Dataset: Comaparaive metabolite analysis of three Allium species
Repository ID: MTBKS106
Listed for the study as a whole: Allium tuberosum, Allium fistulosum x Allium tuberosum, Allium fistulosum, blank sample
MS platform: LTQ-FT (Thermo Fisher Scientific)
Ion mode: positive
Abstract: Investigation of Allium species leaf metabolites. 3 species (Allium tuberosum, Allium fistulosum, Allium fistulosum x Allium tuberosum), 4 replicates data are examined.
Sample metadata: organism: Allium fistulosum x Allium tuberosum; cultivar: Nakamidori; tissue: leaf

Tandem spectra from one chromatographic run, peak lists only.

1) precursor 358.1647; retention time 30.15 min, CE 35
1. 191.076[100%]

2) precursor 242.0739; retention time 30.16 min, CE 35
1. 88.114[66%]
2. 200.893[33%]
3. 205.932[36%]
4. 208.120[25%]
5. 219.166[72%]
6. 221.129[69%]
7. 223.135[73%]
8. 224.100[100%]
9. 224.998[26%]
10. 233.088[31%]

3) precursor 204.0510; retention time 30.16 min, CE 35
1. 131.925[13%]
2. 159.816[9%]
3. 162.807[15%]
4. 168.117[30%]
5. 176.164[100%]
6. 177.131[28%]
7. 184.108[11%]
8. 189.071[22%]
9. 194.204[13%]
10. 195.128[15%]

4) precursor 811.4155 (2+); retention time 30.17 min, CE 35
1. 680.102[100%]
2. 681.079[13%]
3. 722.616[21%]
4. 736.334[99%]
5. 737.057[91%]
6. 788.137[30%]
7. 793.228[14%]
8. 1065.496[12%]
9. 1164.555[32%]
10. 1165.531[18%]

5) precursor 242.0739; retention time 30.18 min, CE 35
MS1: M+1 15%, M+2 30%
1. 161.081[20%]
2. 197.192[18%]
3. 201.041[100%]
4. 203.914[83%]
5. 206.206[17%]
6. 214.051[26%]
7. 218.900[53%]
8. 224.055[71%]
9. 229.766[28%]
10. 233.019[34%]

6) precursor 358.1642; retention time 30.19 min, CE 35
1. 191.052[100%]

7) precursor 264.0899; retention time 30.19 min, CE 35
1. 179.983[2%]
2. 217.947[11%]
3. 223.030[5%]
4. 235.853[4%]
5. 243.286[4%]
6. 246.134[6%]
7. 247.066[2%]
8. 249.025[100%]
9. 251.092[3%]
10. 255.236[2%]

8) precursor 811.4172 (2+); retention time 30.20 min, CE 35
1. 666.075[13%]
2. 680.082[54%]
3. 681.031[11%]
4. 723.052[10%]
5. 736.603[100%]
6. 737.591[14%]
7. 788.127[22%]
8. 793.369[9%]
9. 1164.473[14%]
10. 1165.537[9%]

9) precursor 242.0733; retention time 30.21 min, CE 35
1. 136.049[45%]
2. 196.009[35%]
3. 197.043[29%]
4. 201.100[66%]
5. 206.064[42%]
6. 218.966[50%]
7. 221.031[33%]
8. 224.229[100%]
9. 233.011[27%]
10. 239.014[48%]

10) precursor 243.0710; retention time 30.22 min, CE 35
1. 147.144[5%]
2. 197.234[4%]
3. 199.060[11%]
4. 202.065[22%]
5. 207.097[5%]
6. 219.275[4%]
7. 221.221[7%]
8. 225.183[100%]
9. 228.139[5%]
10. 235.224[17%]

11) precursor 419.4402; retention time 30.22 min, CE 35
1. 288.259[31%]
2. 374.024[42%]
3. 382.390[44%]
4. 396.158[100%]
5. 397.336[36%]
6. 403.751[24%]
7. 407.072[55%]
8. 408.078[93%]
9. 410.243[22%]
10. 411.078[43%]

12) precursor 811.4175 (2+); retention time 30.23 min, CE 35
1. 666.034[10%]
2. 679.818[24%]
3. 680.515[28%]
4. 722.576[12%]
5. 736.598[100%]
6. 737.571[15%]
7. 787.830[9%]
8. 788.621[11%]
9. 1164.508[15%]
10. 1165.541[8%]

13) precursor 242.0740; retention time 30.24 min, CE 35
1. 121.117[16%]
2. 134.972[21%]
3. 165.123[13%]
4. 167.883[12%]
5. 173.120[12%]
6. 201.049[47%]
7. 206.110[33%]
8. 224.167[100%]
9. 233.244[29%]
10. 234.144[27%]

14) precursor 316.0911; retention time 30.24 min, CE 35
1. 260.923[46%]
2. 269.210[26%]
3. 270.174[57%]
4. 273.243[67%]
5. 274.901[66%]
6. 287.919[100%]
7. 297.266[60%]
8. 298.176[96%]
9. 301.039[44%]
10. 308.717[35%]

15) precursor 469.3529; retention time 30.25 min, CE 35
1. 422.858[18%]
2. 423.810[13%]
3. 424.944[36%]
4. 425.958[16%]
5. 427.754[15%]
6. 441.941[12%]
7. 445.540[18%]
8. 450.958[48%]
9. 452.941[100%]
10. 454.021[46%]

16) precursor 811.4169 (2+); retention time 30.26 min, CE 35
1. 666.071[13%]
2. 680.061[44%]
3. 681.016[9%]
4. 722.611[12%]
5. 736.589[100%]
6. 737.553[13%]
7. 788.131[15%]
8. 1065.517[7%]
9. 1164.531[15%]
10. 1165.562[11%]

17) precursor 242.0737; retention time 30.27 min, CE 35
1. 197.159[30%]
2. 200.152[59%]
3. 201.023[97%]
4. 204.069[73%]
5. 206.241[30%]
6. 224.160[100%]
7. 224.971[26%]
8. 226.111[50%]
9. 226.993[28%]
10. 233.130[32%]

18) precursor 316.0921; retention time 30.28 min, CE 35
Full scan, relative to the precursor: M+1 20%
1. 207.123[26%]
2. 258.149[26%]
3. 260.970[74%]
4. 270.193[51%]
5. 273.127[30%]
6. 275.012[100%]
7. 288.186[84%]
8. 298.225[44%]
9. 301.300[42%]
10. 308.247[34%]

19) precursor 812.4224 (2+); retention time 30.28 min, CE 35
1. 680.249[18%]
2. 681.000[38%]
3. 723.631[9%]
4. 737.211[100%]
5. 738.049[21%]
6. 789.081[21%]
7. 794.088[8%]
8. 802.695[8%]
9. 1165.553[8%]
10. 1166.576[13%]

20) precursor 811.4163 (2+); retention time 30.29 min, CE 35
1. 666.100[13%]
2. 679.814[23%]
3. 680.580[30%]
4. 722.530[9%]
5. 736.582[100%]
6. 737.549[17%]
7. 788.046[18%]
8. 793.199[8%]
9. 1164.525[17%]
10. 1165.533[11%]

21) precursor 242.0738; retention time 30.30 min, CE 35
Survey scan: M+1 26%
1. 88.056[13%]
2. 102.007[16%]
3. 186.169[16%]
4. 197.226[13%]
5. 198.223[14%]
6. 201.058[98%]
7. 203.939[38%]
8. 206.088[19%]
9. 224.116[100%]
10. 235.104[16%]

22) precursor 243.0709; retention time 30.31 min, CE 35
1. 202.127[2%]
2. 225.171[100%]

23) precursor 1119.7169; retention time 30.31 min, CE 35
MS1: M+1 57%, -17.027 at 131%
1. 478.902[30%]
2. 534.635[25%]
3. 706.542[18%]
4. 828.401[35%]
5. 849.967[56%]
6. 933.755[47%]
7. 952.173[36%]
8. 1048.756[73%]
9. 1077.809[100%]
10. 1101.765[21%]

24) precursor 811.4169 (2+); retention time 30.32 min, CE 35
1. 666.057[13%]
2. 680.104[44%]
3. 681.003[9%]
4. 722.651[14%]
5. 736.606[100%]
6. 737.509[18%]
7. 788.174[19%]
8. 1065.522[7%]
9. 1164.531[17%]
10. 1165.586[10%]

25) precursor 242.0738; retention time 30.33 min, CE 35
1. 158.072[26%]
2. 184.233[25%]
3. 198.058[31%]
4. 200.956[28%]
5. 204.087[100%]
6. 213.853[17%]
7. 220.118[17%]
8. 224.079[64%]
9. 230.048[19%]
10. 234.919[16%]

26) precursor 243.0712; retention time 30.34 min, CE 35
1. 193.134[2%]
2. 199.027[3%]
3. 202.060[2%]
4. 225.219[100%]

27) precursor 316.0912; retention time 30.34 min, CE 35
1. 260.948[31%]
2. 270.241[42%]
3. 271.934[35%]
4. 272.974[67%]
5. 274.190[48%]
6. 274.968[80%]
7. 288.235[41%]
8. 292.796[30%]
9. 298.287[100%]
10. 304.131[34%]

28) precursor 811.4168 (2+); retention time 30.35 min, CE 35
1. 666.066[12%]
2. 679.857[26%]
3. 680.541[26%]
4. 722.661[11%]
5. 736.611[100%]
6. 737.584[17%]
7. 787.862[12%]
8. 788.589[14%]
9. 1164.554[18%]
10. 1165.513[10%]

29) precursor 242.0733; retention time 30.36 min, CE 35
1. 150.094[15%]
2. 170.844[11%]
3. 197.997[29%]
4. 199.069[14%]
5. 200.910[100%]
6. 204.061[39%]
7. 207.258[35%]
8. 216.106[14%]
9. 224.179[67%]
10. 230.079[24%]

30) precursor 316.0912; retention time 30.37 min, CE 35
1. 261.075[35%]
2. 267.862[35%]
3. 272.138[45%]
4. 273.135[100%]
5. 274.844[43%]
6. 280.197[58%]
7. 286.081[28%]
8. 288.137[48%]
9. 294.268[35%]
10. 295.001[48%]
